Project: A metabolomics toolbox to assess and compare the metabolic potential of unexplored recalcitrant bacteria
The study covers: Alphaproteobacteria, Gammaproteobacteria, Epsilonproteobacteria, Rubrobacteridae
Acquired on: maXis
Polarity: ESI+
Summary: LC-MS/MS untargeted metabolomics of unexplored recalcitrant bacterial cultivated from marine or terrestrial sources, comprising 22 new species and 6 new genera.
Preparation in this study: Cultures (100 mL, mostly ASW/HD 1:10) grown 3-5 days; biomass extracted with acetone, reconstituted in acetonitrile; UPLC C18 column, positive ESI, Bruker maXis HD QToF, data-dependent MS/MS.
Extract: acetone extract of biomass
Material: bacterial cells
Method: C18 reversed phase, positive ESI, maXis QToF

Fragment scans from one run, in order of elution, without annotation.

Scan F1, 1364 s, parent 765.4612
Ion m/z       rel. int. (%)
62.9817       2
120.0034      8
284.1968      3
285.1823      3
312.2270      7
427.2541      5
667.4631      10
668.4656      4
697.4730      100
698.4772      42
699.4802      9
719.4564      10
720.4594      5

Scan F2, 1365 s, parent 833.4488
Ion m/z       rel. int. (%)
120.0031      12
285.1798      5
312.2281      11
427.2543      11
667.4612      9
697.4739      100
698.4776      42
699.4789      9
719.4563      20
720.4586      9
765.4551      4

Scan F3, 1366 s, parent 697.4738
Ion m/z       rel. int. (%)
62.9818       3
116.0085      1
120.0032      7
150.0141      1
284.1972      1
285.1805      2
312.2279      4
326.2434      1
427.2552      4
457.2642      2
667.4637      26
668.4677      10
669.4708      2
697.4742      100

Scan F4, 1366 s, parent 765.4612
Ion m/z       rel. int. (%)
62.9816       3
116.0084      2
120.0030      9
284.1967      3
285.1794      3
312.2285      7
326.2421      3
427.2543      6
667.4637      7
668.4662      4
697.4739      100
698.4771      37
699.4797      7
719.4551      11
720.4590      3

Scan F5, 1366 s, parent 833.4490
Ion m/z       rel. int. (%)
120.0036      10
284.1961      5
285.1806      5
312.2266      10
326.2426      4
427.2552      13
667.4638      7
697.4739      100
698.4770      42
699.4780      9
719.4556      16
720.4568      11

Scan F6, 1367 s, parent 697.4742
Ion m/z       rel. int. (%)
62.9812       3
104.0091      2
120.0034      7
284.1975      1
285.1810      2
312.2281      5
427.2550      4
428.2585      1
457.2657      3
667.4634      26
668.4675      10
669.4679      2
697.4747      100

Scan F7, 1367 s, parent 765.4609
Ion m/z       rel. int. (%)
62.9814       4
116.0083      2
120.0036      14
284.1961      4
285.1804      3
312.2282      9
326.2444      3
383.2643      2
427.2550      8
667.4637      9
668.4659      4
697.4731      100
698.4768      41
699.4794      9
719.4550      12
720.4574      4

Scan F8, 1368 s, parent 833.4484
Ion m/z       rel. int. (%)
120.0033      9
284.1963      8
285.1821      6
312.2276      12
427.2549      15
428.2575      5
667.4634      8
697.4741      100
698.4777      41
699.4804      9
719.4545      17
720.4594      8
765.4628      5

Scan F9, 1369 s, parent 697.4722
Ion m/z       rel. int. (%)
62.9816       2
120.0034      8
312.2268      4
427.2548      4
457.2654      2
667.4641      26
668.4665      11
697.4743      100

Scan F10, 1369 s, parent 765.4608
Ion m/z       rel. int. (%)
120.0028      11
226.9526      3
284.1946      3
312.2267      7
427.2547      6
667.4633      7
668.4660      4
697.4723      100
698.4763      42
699.4779      10
719.4545      12
720.4590      4

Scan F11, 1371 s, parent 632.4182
Ion m/z       rel. int. (%)
90.9768       16
226.9519      26
294.9402      5
362.9267      7
630.4133      4
632.4186      100

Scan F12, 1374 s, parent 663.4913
Ion m/z       rel. int. (%)
256.9638      6
632.4149      5
663.4913      100

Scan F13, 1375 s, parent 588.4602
Ion m/z       rel. int. (%)
588.4598      100

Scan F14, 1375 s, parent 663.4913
Ion m/z       rel. int. (%)
256.9633      5
663.4905      100

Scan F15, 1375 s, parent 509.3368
Ion m/z       rel. int. (%)
469.3798      5
509.3377      100

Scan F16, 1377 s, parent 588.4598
Ion m/z       rel. int. (%)
348.2516      3
588.4594      100

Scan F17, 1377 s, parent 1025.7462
Ion m/z       rel. int. (%)
413.2368      6
685.4761      5
753.4604      6
1023.7305     40
1025.7448     100

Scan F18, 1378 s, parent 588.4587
Ion m/z       rel. int. (%)
588.4586      100

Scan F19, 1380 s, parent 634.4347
Ion m/z       rel. int. (%)
90.9771       16
158.9653      4
226.9521      51
227.9557      3
362.9268      12
632.4188      7
632.9209      6
634.4338      100

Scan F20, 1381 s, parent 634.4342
Ion m/z       rel. int. (%)
90.9770       19
158.9644      5
226.9522      47
294.9396      5
362.9270      13
430.9147      4
632.4197      5
632.9176      3
634.4336      100

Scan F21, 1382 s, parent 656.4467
Ion m/z       rel. int. (%)
654.4291      7
654.9312      5
656.4479      100

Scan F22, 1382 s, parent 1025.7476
Ion m/z       rel. int. (%)
226.9525      3
1023.7319     42
1025.7480     100

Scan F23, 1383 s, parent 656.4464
Ion m/z       rel. int. (%)
654.4288      5
654.9323      7
656.4474      100

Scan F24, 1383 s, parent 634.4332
Ion m/z       rel. int. (%)
90.9767       17
158.9639      3
226.9521      38
294.9410      4
362.9265      10
632.4195      3
634.4335      100

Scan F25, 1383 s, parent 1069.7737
Ion m/z       rel. int. (%)
771.5226      3
787.5222      2
1067.7556     35
1069.7717     100

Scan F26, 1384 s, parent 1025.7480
Ion m/z       rel. int. (%)
1023.7326     32
1025.7477     100

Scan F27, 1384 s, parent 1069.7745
Ion m/z       rel. int. (%)
771.5233      2
787.5152      2
1067.7593     34
1069.7742     100

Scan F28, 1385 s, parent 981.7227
Ion m/z       rel. int. (%)
979.7050      28
981.7214      100

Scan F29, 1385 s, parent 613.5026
Ion m/z       rel. int. (%)
611.4143      24
611.9152      23
613.5028      100

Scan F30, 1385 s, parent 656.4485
Ion m/z       rel. int. (%)
654.4321      4
654.9370      3
656.4474      100

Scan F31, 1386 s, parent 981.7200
Ion m/z       rel. int. (%)
979.7060      34
981.7211      100

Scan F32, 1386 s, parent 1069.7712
Ion m/z       rel. int. (%)
771.5238      3
787.5189      2
1067.7583     32
1069.7733     100

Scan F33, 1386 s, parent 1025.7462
Ion m/z       rel. int. (%)
226.9520      2
727.4948      2
1023.7308     36
1025.7463     100

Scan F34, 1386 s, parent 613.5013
Ion m/z       rel. int. (%)
611.4128      41
611.9153      47
613.5010      100

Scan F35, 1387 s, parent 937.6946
Ion m/z       rel. int. (%)
226.9515      3
935.6794      33
937.6954      100

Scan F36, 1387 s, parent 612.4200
Ion m/z       rel. int. (%)
610.4061      3
610.9060      3
612.4199      100

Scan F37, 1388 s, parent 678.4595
Ion m/z       rel. int. (%)
309.2786      3
612.4174      4
676.4431      3
676.4965      3
676.9490      3
678.4601      100

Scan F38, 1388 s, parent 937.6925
Ion m/z       rel. int. (%)
226.9523      4
935.6794      42
937.6934      100

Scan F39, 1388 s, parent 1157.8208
Ion m/z       rel. int. (%)
859.5779      6
1155.8094     34
1157.8228     100

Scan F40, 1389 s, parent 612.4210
Ion m/z       rel. int. (%)
270.9783      2
610.4080      2
612.4213      100
